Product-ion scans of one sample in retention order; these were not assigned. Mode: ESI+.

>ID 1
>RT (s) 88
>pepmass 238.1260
mass	Relative
84.082	6
91.058	6
92.922	5
98.977	5
103.057	66
110.037	5
116.934	6
118.924	6
120.082	100
120.959	5
121.087	6
122.959	6
127.921	7
140.003	5
156.973	5
165.006	6
182.918	8
193.975	6
200.937	5
203.928	5
204.949	6
206.986	6
215.081	5
230.928	5
235.946	5

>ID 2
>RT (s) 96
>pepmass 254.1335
mass	Relative
84.087	10
91.062	9
95.054	7
99.095	7
110.074	10
119.049	8
120.086	7
123.050	6
136.058	7
136.078	22
137.068	6
138.965	6
140.920	11
147.094	7
154.075	7
167.008	7
169.940	6
174.985	10
176.901	5
176.922	5
195.930	7
198.934	26
200.939	6
216.936	23
234.950	100
235.949	11
236.949	10

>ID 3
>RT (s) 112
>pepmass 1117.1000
mass	Relative
136.079	23
137.064	10
179.069	33
196.099	100
197.105	8
554.747	6
752.216	7
841.183	5
871.898	5
883.135	6
922.016	11

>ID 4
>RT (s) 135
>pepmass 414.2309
mass	Relative
86.101	8
97.036	6
110.029	9
133.064	5
136.070	6
138.088	6
141.105	4
150.102	7
152.060	6
159.084	5
167.089	5
183.076	5
183.113	27
184.118	6
187.109	100
188.112	14
194.083	7
197.092	10
200.139	6
210.918	5
211.105	10
225.085	11
229.133	5
240.906	6
258.039	5
267.099	19
280.164	4
288.142	5
334.861	4
335.917	4
342.208	4
356.915	5
368.884	6
372.876	5
378.896	6
395.223	5

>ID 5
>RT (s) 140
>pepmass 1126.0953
mass	Relative
118.067	3
146.061	2
188.071	84
189.073	6
205.099	100
206.105	13
227.083	6
228.072	2
245.045	2
573.122	3
922.007	16
922.995	3
923.037	3

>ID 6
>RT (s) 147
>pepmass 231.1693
mass	Relative
83.067	15
84.087	13
85.093	6
86.102	29
93.052	23
94.075	6
95.067	6
97.036	6
103.060	8
110.075	100
115.058	14
116.074	25
117.077	15
118.066	5
119.075	6
130.072	6
140.008	6
140.094	9
145.063	8
172.953	5
176.969	6
177.001	8
187.924	5
194.991	6
202.952	5
204.946	9

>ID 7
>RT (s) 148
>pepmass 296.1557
mass	Relative
84.049	20
84.089	4
85.050	2
103.059	17
104.053	3
109.083	3
110.077	4
113.088	3
118.068	4
120.085	100
121.087	11
129.103	5
130.064	3
136.080	6
139.095	3
143.019	2
147.957	2
152.088	2
164.120	3
166.089	12
167.015	4
170.064	3
183.039	3
185.989	2
186.097	8
186.921	3
188.033	3
208.110	3
229.044	3
231.111	4
244.907	2
256.878	2
260.902	4
261.883	2
270.096	2
272.917	5

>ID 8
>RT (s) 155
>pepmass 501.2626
mass	Relative
110.073	3
136.073	3
139.089	9
141.103	6
155.117	4
157.099	11
167.083	6
174.088	7
181.061	4
183.114	15
183.151	5
184.109	4
185.057	3
185.091	15
187.108	100
188.113	8
195.077	4
200.141	4
202.082	5
211.113	7
212.103	4
216.100	5
217.112	3
219.073	4
228.135	22
249.069	3
249.115	4
252.132	6
254.113	5
256.126	4
267.099	4
270.156	6
274.134	14
275.141	5
298.137	3
454.202	3

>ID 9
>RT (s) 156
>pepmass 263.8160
mass	Relative
83.066	6
84.085	6
93.049	4
95.064	5
98.028	3
110.075	100
111.076	8
119.056	3
127.091	4
129.104	4
140.039	3
145.028	9
156.078	35
157.080	4
162.065	4
166.061	9
169.102	4
175.122	6
177.057	11
178.140	5
186.126	13
190.060	3
190.134	5
205.077	3
207.087	19
214.118	4
216.977	3
218.959	3
234.946	3
235.082	8
236.088	3
246.938	3
251.159	3
252.106	13
255.143	3
261.046	3

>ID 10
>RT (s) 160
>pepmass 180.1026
mass	Relative
77.046	11
91.059	8
93.067	3
102.051	7
103.034	3
103.059	100
104.061	7
115.057	4
118.068	6
119.079	5
120.085	32
120.957	3
121.080	3
130.074	3
130.951	3
131.074	3
174.984	3

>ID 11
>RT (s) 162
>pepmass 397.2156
mass	Relative
110.076	12
115.091	6
120.086	14
121.085	5
129.104	25
136.079	13
141.067	10
143.118	6
147.116	6
155.120	5
159.078	9
172.073	5
181.063	5
183.115	5
185.102	5
185.118	8
185.167	33
187.070	7
187.108	100
188.109	8
200.147	9
201.126	5
207.114	7
213.083	11
213.125	5
214.118	6
218.102	6
221.095	5
227.109	6
244.134	12
246.106	5
249.121	12
257.143	7
277.121	8
286.172	6
291.133	6

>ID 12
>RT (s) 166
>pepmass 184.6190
mass	Relative
81.053	5
83.066	18
93.048	30
95.065	6
96.965	6
97.975	15
100.995	5
109.065	9
110.075	100
114.100	5
131.981	5
135.060	8
136.058	6
150.108	5
162.036	5
162.910	5
174.991	13
176.118	5
178.130	6

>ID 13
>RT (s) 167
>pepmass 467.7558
mass	Relative
86.101	17
101.074	18
113.078	12
115.089	20
129.104	27
130.054	23
131.123	22
136.077	20
143.085	11
147.077	51
184.059	11
185.094	11
201.089	15
207.123	11
208.099	19
209.102	12
213.124	26
214.154	15
217.114	14
218.113	26
225.124	16
228.093	14
228.134	13
235.120	89
240.129	13
242.147	46
244.129	100
244.161	10
266.122	13
293.121	12
294.119	11
310.190	10
363.177	54
364.183	14
407.205	11
459.248	16

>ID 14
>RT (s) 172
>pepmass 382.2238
mass	Relative
84.048	8
86.101	9
102.062	8
110.076	13
112.089	8
116.077	5
120.082	18
129.106	25
136.078	6
147.117	4
156.080	22
166.088	6
169.097	4
169.135	9
175.116	6
183.150	100
185.166	6
186.123	14
189.089	4
197.134	13
211.145	32
213.084	5
213.160	6
221.103	4
227.110	4
229.117	4
235.120	5
249.099	4
251.154	4
253.159	5
269.161	9
271.171	4
288.194	6
308.145	4
317.121	3
327.164	4

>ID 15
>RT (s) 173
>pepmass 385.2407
mass	Relative
84.051	22
84.086	9
86.100	30
102.060	7
110.075	46
115.089	9
120.084	40
129.104	27
130.071	7
132.084	6
133.060	6
136.078	15
141.101	14
144.063	7
155.084	7
156.077	7
157.100	11
158.111	6
169.100	6
169.137	8
175.113	6
181.105	7
183.111	6
183.152	100
184.151	10
185.094	13
185.163	7
201.118	7
209.097	8
211.148	16
223.156	6
226.114	7
253.163	6
278.121	8
280.096	7
336.905	7

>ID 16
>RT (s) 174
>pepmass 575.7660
mass	Relative
84.052	5
120.081	5
129.106	25
133.062	8
136.078	10
155.124	5
156.076	7
185.157	5
187.108	100
188.109	15
201.124	11
203.104	6
213.119	21
217.074	5
230.116	8
231.102	11
234.109	6
239.114	6
247.103	5
257.060	5
258.108	6
261.133	7
269.136	6
288.153	7
310.177	5
316.151	7
332.151	8
333.123	5
339.164	6
356.193	7
361.177	5
433.193	7
434.203	9
531.242	6
572.314	5
573.325	8

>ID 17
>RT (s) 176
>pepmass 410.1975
mass	Relative
84.049	13
84.084	8
110.076	83
111.079	9
115.091	8
120.084	50
121.087	9
129.105	36
130.054	16
136.079	19
141.108	17
156.079	100
169.098	48
173.127	9
183.114	22
201.125	9
202.108	19
203.118	7
211.108	10
212.106	13
213.125	10
216.064	10
221.133	8
230.074	10
240.112	9
245.119	8
247.127	20
250.123	8
255.146	29
258.097	49
259.102	15
263.105	8
275.128	80
276.129	13
296.119	11
324.200	8

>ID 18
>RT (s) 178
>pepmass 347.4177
mass	Relative
84.053	9
84.083	10
103.061	10
110.076	72
112.091	13
120.083	66
121.088	18
129.104	40
136.077	26
141.106	34
147.110	10
156.079	100
157.081	14
159.089	13
166.086	8
169.080	10
169.100	11
172.106	10
185.095	10
185.164	18
186.123	14
187.110	9
197.102	16
198.073	8
200.139	11
213.163	14
221.112	10
237.110	8
247.135	9
253.159	12
275.124	16
288.144	9
296.135	13
311.160	8
320.173	9
326.183	13

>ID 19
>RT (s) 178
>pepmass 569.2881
mass	Relative
86.101	29
87.064	10
102.060	12
110.076	24
129.107	59
159.081	13
164.111	26
175.123	19
185.093	14
194.116	14
196.136	38
197.138	21
200.127	17
210.108	28
212.125	31
213.124	23
217.115	10
217.134	11
226.151	15
230.139	46
231.147	11
240.128	14
245.182	20
255.148	12
258.145	11
323.196	100
324.200	24
325.203	10
326.188	12
335.196	18
353.202	24
354.209	11
371.214	44
389.227	24
392.189	16
567.277	11

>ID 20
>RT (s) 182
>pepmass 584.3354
mass	Relative
84.047	6
86.102	7
129.105	16
130.051	9
139.091	5
147.078	15
173.092	4
183.151	69
184.153	11
185.091	4
199.178	6
200.146	4
202.080	6
211.144	100
212.147	8
226.080	5
227.070	4
227.173	5
228.137	5
240.132	5
242.149	4
243.111	5
244.093	22
244.127	6
245.095	4
250.101	4
261.120	28
311.169	4
324.222	12
340.147	4
357.179	4
374.199	10
438.276	8
439.262	5
456.278	4
584.342	9

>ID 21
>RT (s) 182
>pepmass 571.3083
mass	Relative
86.101	12
129.104	27
136.076	8
141.107	7
169.099	16
169.135	14
170.103	6
183.151	11
185.160	7
187.106	14
187.145	23
188.149	8
197.129	19
199.072	7
210.116	11
211.144	7
214.123	7
215.140	31
221.092	7
226.124	7
226.157	10
231.098	12
234.138	9
244.132	7
284.122	10
308.159	7
323.195	100
324.195	24
325.184	15
326.166	7
353.205	11
354.210	8
357.208	8
371.212	10
389.225	7
522.170	7

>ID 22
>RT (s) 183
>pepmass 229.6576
mass	Relative
84.088	3
85.068	4
85.084	4
86.102	6
92.056	3
94.069	3
95.066	4
96.047	2
98.086	3
110.070	5
112.089	8
113.098	5
114.059	4
115.090	13
127.091	9
130.074	2
136.092	3
137.079	2
138.060	36
139.064	3
141.111	2
143.084	3
155.083	16
156.086	4
157.085	3
169.111	5
172.106	6
180.074	7
184.153	3
185.105	4
197.017	2
197.104	100
198.108	15
202.974	2
214.134	8
222.955	2

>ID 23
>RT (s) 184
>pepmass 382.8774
mass	Relative
86.103	11
98.062	8
110.074	61
115.093	8
120.086	33
129.103	21
130.104	10
136.082	22
156.075	10
169.098	8
173.130	8
185.105	13
187.112	10
197.127	10
210.156	8
211.149	8
212.143	9
215.140	50
221.104	21
227.103	12
228.177	10
231.109	8
235.125	11
240.142	9
249.102	10
253.165	100
254.169	16
258.148	8
267.109	14
270.195	68
334.185	9
339.207	9
341.265	22
355.203	8
369.260	11
378.142	25

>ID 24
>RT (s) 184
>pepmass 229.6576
mass	Relative
83.065	3
84.966	4
86.099	8
95.065	5
96.045	3
97.082	5
104.963	3
110.078	5
112.090	14
114.058	9
115.089	16
118.045	3
120.081	4
124.092	3
127.094	4
129.112	4
134.057	4
136.091	3
138.066	22
139.072	5
140.086	5
141.006	3
141.115	4
145.053	3
155.085	16
164.028	3
166.116	3
172.106	5
176.022	4
180.080	14
185.099	3
188.070	3
197.103	100
198.106	8
199.085	3
214.128	7

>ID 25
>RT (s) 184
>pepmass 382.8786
mass	Relative
84.086	8
86.103	8
103.058	8
104.061	9
110.076	70
115.092	7
120.083	17
129.106	38
130.058	8
136.077	32
155.084	10
167.089	10
173.128	10
183.148	8
184.155	7
194.093	11
194.119	7
199.107	15
208.116	7
211.153	7
215.137	37
221.102	14
235.118	9
249.101	11
249.157	7
253.164	100
254.170	21
267.110	11
269.155	7
270.193	59
271.194	8
292.130	11
341.264	17
355.205	10
360.122	9
369.260	14

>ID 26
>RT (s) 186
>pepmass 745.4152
mass	Relative
84.085	3
86.101	3
101.076	3
110.075	4
129.107	10
201.123	3
216.135	3
225.127	4
226.116	5
228.138	3
230.109	3
239.151	3
243.139	7
244.137	3
248.123	3
253.163	12
260.160	4
286.146	2
356.159	3
372.193	3
376.118	2
376.147	4
382.203	5
399.234	6
400.203	3
456.239	2
481.282	4
500.221	3
599.354	3
617.360	4
699.338	4
742.318	3
742.363	4
743.358	4
743.426	3
745.419	100

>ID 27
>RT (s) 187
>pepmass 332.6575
mass	Relative
84.050	19
86.102	24
101.075	11
110.074	12
111.095	17
120.085	27
128.111	34
129.107	12
132.084	13
132.106	39
136.078	35
138.094	17
141.105	12
144.085	16
146.064	23
153.074	11
155.121	10
156.075	14
159.093	17
169.140	18
170.134	10
173.126	35
174.131	15
183.115	11
187.112	10
187.145	67
188.070	85
189.077	9
197.127	13
201.123	29
215.139	44
217.140	9
233.151	100
235.090	11
235.119	12
244.154	10

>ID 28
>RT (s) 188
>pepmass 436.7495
mass	Relative
102.062	9
110.074	18
117.105	12
120.085	11
127.088	8
129.106	21
136.077	22
147.047	9
155.079	9
171.110	9
175.121	32
181.063	8
183.151	100
185.164	12
187.115	8
195.090	9
197.125	16
202.110	8
203.100	8
207.104	11
211.143	24
212.144	8
213.088	13
213.130	12
226.118	12
228.140	10
233.136	17
240.135	17
244.100	8
258.114	11
262.121	8
270.106	10
306.067	9
322.157	9
418.209	29
435.237	22

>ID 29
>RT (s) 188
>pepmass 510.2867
mass	Relative
86.102	12
110.075	15
116.096	9
120.083	20
129.106	58
130.054	10
136.075	16
145.063	13
156.082	11
157.099	12
157.137	18
159.110	9
169.097	14
185.092	25
185.167	17
186.093	19
187.106	27
197.127	11
199.183	9
201.122	9
203.103	10
209.122	9
211.145	10
213.088	22
213.123	100
215.139	12
218.085	10
226.118	17
244.124	22
253.101	10
255.146	13
300.156	18
330.150	10
342.164	9
397.209	13
430.083	9

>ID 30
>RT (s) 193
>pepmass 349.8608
mass	Relative
84.086	20
86.069	5
86.101	18
87.108	5
93.048	7
110.076	100
113.072	5
114.059	7
119.055	6
120.083	25
121.088	5
123.058	5
129.106	85
130.111	7
136.079	12
140.085	5
153.066	8
156.079	10
166.083	8
169.135	20
183.152	7
186.123	18
197.126	12
202.109	8
209.099	5
223.156	11
227.091	5
247.128	7
251.150	7
258.099	7
261.132	7
275.125	12
281.165	6
285.134	11
303.143	17
304.147	5

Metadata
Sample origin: Mus musculus
Acquired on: maXis 4G
Preparation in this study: Samples extracted with methanol-water (7:3) with sulfadimethoxine internal standard; reverse phase C18 LC-MS on a maXis qTOF, positive electrospray.
Extract: methanol-water (7:3)
Treatment: PLT bile acid gavage
Material: stomach
Dataset: Bile acids gavage experiment
Repository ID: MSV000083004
